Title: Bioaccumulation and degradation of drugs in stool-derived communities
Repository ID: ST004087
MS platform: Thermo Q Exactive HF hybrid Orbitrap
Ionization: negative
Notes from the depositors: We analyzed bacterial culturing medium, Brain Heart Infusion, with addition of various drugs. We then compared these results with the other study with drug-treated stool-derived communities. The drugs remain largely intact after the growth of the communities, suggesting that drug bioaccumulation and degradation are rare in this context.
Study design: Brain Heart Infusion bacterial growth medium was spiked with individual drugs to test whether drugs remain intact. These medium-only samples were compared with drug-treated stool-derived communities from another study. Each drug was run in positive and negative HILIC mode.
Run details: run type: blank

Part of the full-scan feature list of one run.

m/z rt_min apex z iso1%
249.019 1.54 5.1e4 - -
283.002 1.54 4.0e4 - -
140.996 1.54 3.7e4 - -
245.024 1.54 3.0e4 - -
461.026 1.54 2.3e4 - -
180.973 1.54 1.1e5 - -
367.003 1.54 4.9e4 - -
451.023 1.54 3.3e4 - -
161.002 1.54 3.0e4 - -
168.991 1.54 2.9e4 - -
215.051 1.54 2.6e4 - -
164.035 1.55 3.6e4 - -
185.006 1.55 3.2e4 - -
110.024 1.55 3.1e4 - -
403.878 1.55 3.0e4 - -
423.029 1.55 2.8e4 - -
317.023 1.55 4.8e4 - -
387.010 1.55 4.2e4 - -
433.031 1.55 3.8e4 - -
306.219 1.55 3.8e4 - -
273.000 1.55 3.6e4 - -
69.005 1.55 3.6e4 - -
397.013 1.55 3.6e4 - -
395.015 1.55 3.4e4 - -
118.924 1.55 3.1e4 - -
333.037 1.55 3.1e4 - -
130.060 1.55 2.8e4 - -
114.989 1.56 6.1e4 - -
254.990 1.56 4.9e4 - -
347.016 1.56 3.8e4 - -
377.024 1.56 3.3e4 - -
94.029 1.56 3.1e4 - -
180.027 1.56 3.0e4 - -
143.071 1.56 2.8e4 - -
165.019 1.56 1.1e5 - -
345.038 1.56 4.2e4 - -
187.038 1.56 3.9e4 - -
389.044 1.56 2.9e4 - -
449.025 1.56 2.6e4 - -
292.203 1.57 5.7e4 - -
120.990 1.57 3.7e4 - -
126.904 1.57 3.4e4 - -
320.999 1.57 3.3e4 - -
373.032 1.57 2.8e4 - -
343.003 1.57 2.7e4 - -
191.013 1.58 1.6e5 - -
189.017 1.58 6.5e4 - -
395.034 1.58 4.8e4 - -
319.021 1.58 4.4e4 - -
157.011 1.58 4.0e4 - -
201.124 1.58 4.0e4 - -
379.022 1.58 3.8e4 - -
166.996 1.58 3.1e4 - -
331.023 1.58 8.5e4 - -
115.003 1.58 5.2e4 - -
429.037 1.58 4.1e4 - -
359.016 1.58 3.8e4 - -
353.005 1.58 3.6e4 - -
289.886 1.58 3.4e4 - -
250.995 1.58 3.3e4 - -
381.036 1.58 3.0e4 - -
121.040 1.58 2.8e4 - -
369.000 1.58 2.8e4 - -
383.051 1.58 2.4e4 - -
182.006 1.59 3.9e4 - -
248.922 1.59 3.6e4 - -
68.984 1.59 3.2e4 - -
285.037 1.59 3.1e4 - -
152.035 1.59 2.7e4 - -
447.047 1.59 2.6e4 - -
200.033 1.59 2.4e4 - -
333.055 1.59 2.4e4 - -
142.995 1.59 5.0e4 - -
187.002 1.59 3.7e4 - -
192.992 1.59 3.7e4 - -
365.007 1.59 3.4e4 - -
361.032 1.59 2.9e4 - -
397.013 1.60 4.0e4 - -
445.032 1.60 3.9e4 - -
265.851 1.60 3.2e4 - -
125.005 1.60 3.1e4 - -
339.028 1.60 2.9e4 - -
449.043 1.60 2.5e4 - -
217.013 1.60 5.4e4 - -
385.013 1.60 3.8e4 - -
295.041 1.60 3.4e4 - -
150.001 1.60 2.9e4 - -
411.046 1.60 2.8e4 - -
163.014 1.60 2.3e4 - -
455.035 1.60 2.2e4 - -
405.038 1.60 2.2e4 - -
141.016 1.61 8.0e4 - -
267.026 1.61 3.9e4 - -
192.023 1.61 3.5e4 - -
119.024 1.61 3.2e4 - -
297.018 1.61 3.2e4 - -
148.021 1.61 2.8e4 - -
242.989 1.61 2.6e4 - -
427.041 1.62 4.1e4 - -
200.950 1.62 3.5e4 - -
